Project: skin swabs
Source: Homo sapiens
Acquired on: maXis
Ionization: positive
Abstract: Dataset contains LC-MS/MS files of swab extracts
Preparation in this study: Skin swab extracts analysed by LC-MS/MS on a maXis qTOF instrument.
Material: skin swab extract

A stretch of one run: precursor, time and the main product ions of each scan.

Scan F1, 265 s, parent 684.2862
- Peak: 133.083 / 10
- Peak: 177.116 / 16
- Peak: 191.093 / 11
- Peak: 237.072 / 12
- Peak: 295.100 / 11
- Peak: 314.133 / 12
- Peak: 325.134 / 11
- Peak: 341.060 / 10
- Peak: 355.177 / 14
- Peak: 358.206 / 10
- Peak: 359.074 / 10
- Peak: 385.094 / 100
- Peak: 386.102 / 21
- Peak: 389.663 / 13
- Peak: 395.173 / 15
- Peak: 429.126 / 12
- Peak: 430.142 / 11
- Peak: 463.251 / 14
- Peak: 473.154 / 16
- Peak: 485.309 / 11
- Peak: 544.256 / 11
- Peak: 556.767 / 16
- Peak: 667.240 / 25
- Peak: 668.256 / 15
- Peak: 681.444 / 31
- Peak: 682.409 / 14
- Peak: 682.453 / 20
- Peak: 684.278 / 50

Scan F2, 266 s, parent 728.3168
- Peak: 103.042 / 14
- Peak: 104.065 / 11
- Peak: 149.023 / 10
- Peak: 202.114 / 13
- Peak: 217.110 / 13
- Peak: 228.117 / 11
- Peak: 239.125 / 10
- Peak: 240.093 / 11
- Peak: 243.145 / 10
- Peak: 281.095 / 24
- Peak: 336.081 / 12
- Peak: 341.059 / 16
- Peak: 353.169 / 10
- Peak: 359.086 / 14
- Peak: 364.126 / 11
- Peak: 385.091 / 100
- Peak: 386.094 / 15
- Peak: 429.113 / 43
- Peak: 429.153 / 13
- Peak: 473.145 / 22
- Peak: 522.862 / 11
- Peak: 534.247 / 11
- Peak: 711.281 / 28
- Peak: 712.283 / 20
- Peak: 725.461 / 61
- Peak: 726.285 / 11
- Peak: 726.463 / 26
- Peak: 728.311 / 75

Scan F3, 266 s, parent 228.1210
- Peak: 110.105 / 47
- Peak: 121.087 / 43
- Peak: 142.155 / 76
- Peak: 151.111 / 58
- Peak: 157.102 / 37
- Peak: 160.044 / 89
- Peak: 163.151 / 39
- Peak: 173.913 / 38
- Peak: 175.147 / 55
- Peak: 191.086 / 39
- Peak: 193.158 / 100
- Peak: 211.160 / 82

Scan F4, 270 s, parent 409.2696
- Peak: 89.056 / 5
- Peak: 109.080 / 4
- Peak: 111.044 / 5
- Peak: 123.051 / 4
- Peak: 139.048 / 30
- Peak: 141.064 / 5
- Peak: 147.116 / 4
- Peak: 155.144 / 4
- Peak: 170.104 / 4
- Peak: 185.131 / 4
- Peak: 201.154 / 4
- Peak: 205.202 / 4
- Peak: 233.135 / 5
- Peak: 256.138 / 2
- Peak: 274.185 / 5
- Peak: 283.086 / 5
- Peak: 301.082 / 5
- Peak: 316.713 / 6
- Peak: 324.246 / 3
- Peak: 343.211 / 4
- Peak: 371.202 / 3
- Peak: 372.130 / 3
- Peak: 375.168 / 4
- Peak: 389.304 / 6
- Peak: 391.264 / 4
- Peak: 405.055 / 2
- Peak: 407.252 / 100
- Peak: 407.305 / 3

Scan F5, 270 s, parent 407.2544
- Peak: 101.048 / 4
- Peak: 136.118 / 3
- Peak: 139.049 / 25
- Peak: 205.143 / 1
- Peak: 206.194 / 4
- Peak: 223.193 / 5
- Peak: 228.043 / 2
- Peak: 237.166 / 2
- Peak: 241.121 / 1
- Peak: 254.084 / 3
- Peak: 257.227 / 3
- Peak: 295.241 / 4
- Peak: 341.237 / 4
- Peak: 361.907 / 3
- Peak: 382.222 / 4
- Peak: 387.213 / 4
- Peak: 387.264 / 2
- Peak: 393.197 / 3
- Peak: 401.246 / 3
- Peak: 405.142 / 3
- Peak: 405.275 / 2
- Peak: 407.253 / 100

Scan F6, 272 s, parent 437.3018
- Peak: 87.040 / 7
- Peak: 101.061 / 6
- Peak: 103.034 / 5
- Peak: 109.100 / 5
- Peak: 123.053 / 13
- Peak: 185.150 / 8
- Peak: 193.045 / 6
- Peak: 221.078 / 5
- Peak: 221.134 / 5
- Peak: 235.135 / 4
- Peak: 240.125 / 8
- Peak: 274.876 / 5
- Peak: 319.155 / 5
- Peak: 321.239 / 6
- Peak: 331.177 / 4
- Peak: 339.240 / 4
- Peak: 355.250 / 5
- Peak: 357.980 / 5
- Peak: 399.255 / 4
- Peak: 403.231 / 6
- Peak: 406.749 / 4
- Peak: 408.214 / 5
- Peak: 417.172 / 7
- Peak: 417.256 / 4
- Peak: 419.279 / 4
- Peak: 421.379 / 5
- Peak: 435.279 / 5
- Peak: 437.299 / 100

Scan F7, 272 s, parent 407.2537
- Peak: 135.118 / 22
- Peak: 141.128 / 17
- Peak: 160.988 / 17
- Peak: 177.092 / 25
- Peak: 191.125 / 20
- Peak: 206.062 / 18
- Peak: 218.075 / 18
- Peak: 221.067 / 20
- Peak: 229.130 / 25
- Peak: 239.213 / 20
- Peak: 266.793 / 13
- Peak: 318.675 / 18
- Peak: 319.197 / 21
- Peak: 325.068 / 17
- Peak: 355.120 / 17
- Peak: 355.259 / 22
- Peak: 361.280 / 17
- Peak: 363.180 / 19
- Peak: 369.200 / 16
- Peak: 369.260 / 56
- Peak: 370.025 / 19
- Peak: 373.220 / 21
- Peak: 389.250 / 16
- Peak: 391.265 / 22
- Peak: 392.273 / 29
- Peak: 405.192 / 21
- Peak: 405.236 / 31
- Peak: 407.251 / 100

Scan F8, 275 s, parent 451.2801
- Peak: 85.063 / 94
- Peak: 89.058 / 66
- Peak: 116.027 / 66
- Peak: 121.039 / 63
- Peak: 140.066 / 49
- Peak: 147.098 / 71
- Peak: 173.096 / 49
- Peak: 174.134 / 58
- Peak: 185.131 / 51
- Peak: 193.138 / 55
- Peak: 219.135 / 70
- Peak: 231.175 / 86
- Peak: 242.195 / 50
- Peak: 244.131 / 56
- Peak: 254.221 / 54
- Peak: 261.039 / 56
- Peak: 295.220 / 54
- Peak: 304.235 / 50
- Peak: 309.080 / 63
- Peak: 317.210 / 56
- Peak: 389.244 / 59
- Peak: 393.292 / 49
- Peak: 394.277 / 100
- Peak: 421.665 / 61
- Peak: 431.249 / 63
- Peak: 431.285 / 50
- Peak: 432.865 / 70
- Peak: 433.254 / 64

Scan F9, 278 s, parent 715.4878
- Peak: 87.043 / 7
- Peak: 110.035 / 4
- Peak: 117.087 / 4
- Peak: 127.052 / 4
- Peak: 133.059 / 5
- Peak: 133.085 / 16
- Peak: 177.114 / 5
- Peak: 193.052 / 6
- Peak: 199.123 / 4
- Peak: 221.137 / 6
- Peak: 255.117 / 5
- Peak: 325.124 / 4
- Peak: 347.199 / 4
- Peak: 351.212 / 5
- Peak: 365.274 / 100
- Peak: 366.280 / 16
- Peak: 380.275 / 5
- Peak: 394.185 / 4
- Peak: 397.274 / 4
- Peak: 487.092 / 5
- Peak: 548.311 / 5
- Peak: 556.775 / 5
- Peak: 573.122 / 4
- Peak: 621.336 / 4
- Peak: 668.274 / 4
- Peak: 695.366 / 4
- Peak: 712.896 / 4
- Peak: 713.409 / 5

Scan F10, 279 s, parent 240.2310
- Peak: 96.086 / 9
- Peak: 123.116 / 11
- Peak: 181.869 / 5
- Peak: 223.169 / 16
- Peak: 240.228 / 100

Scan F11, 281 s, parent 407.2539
- Peak: 139.046 / 15
- Peak: 139.071 / 6
- Peak: 141.054 / 10
- Peak: 147.114 / 7
- Peak: 169.085 / 6
- Peak: 175.124 / 11
- Peak: 196.092 / 7
- Peak: 203.093 / 7
- Peak: 215.175 / 8
- Peak: 228.195 / 1
- Peak: 258.225 / 5
- Peak: 259.205 / 14
- Peak: 260.167 / 6
- Peak: 285.193 / 5
- Peak: 343.231 / 10
- Peak: 373.271 / 9
- Peak: 382.194 / 7
- Peak: 385.090 / 4
- Peak: 387.195 / 10
- Peak: 389.184 / 5
- Peak: 389.232 / 7
- Peak: 391.238 / 7
- Peak: 396.783 / 1
- Peak: 405.244 / 4
- Peak: 407.252 / 100

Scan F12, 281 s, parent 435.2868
- Peak: 103.039 / 15
- Peak: 110.036 / 25
- Peak: 112.077 / 26
- Peak: 133.083 / 18
- Peak: 147.102 / 13
- Peak: 164.078 / 20
- Peak: 185.113 / 17
- Peak: 193.047 / 16
- Peak: 217.126 / 14
- Peak: 232.066 / 21
- Peak: 254.199 / 21
- Peak: 265.158 / 13
- Peak: 291.983 / 17
- Peak: 305.207 / 16
- Peak: 312.167 / 15
- Peak: 327.930 / 16
- Peak: 328.268 / 13
- Peak: 335.147 / 13
- Peak: 349.193 / 16
- Peak: 353.247 / 18
- Peak: 355.195 / 14
- Peak: 362.239 / 15
- Peak: 388.158 / 14
- Peak: 399.230 / 21
- Peak: 401.267 / 17
- Peak: 419.293 / 15
- Peak: 433.252 / 17
- Peak: 435.283 / 100
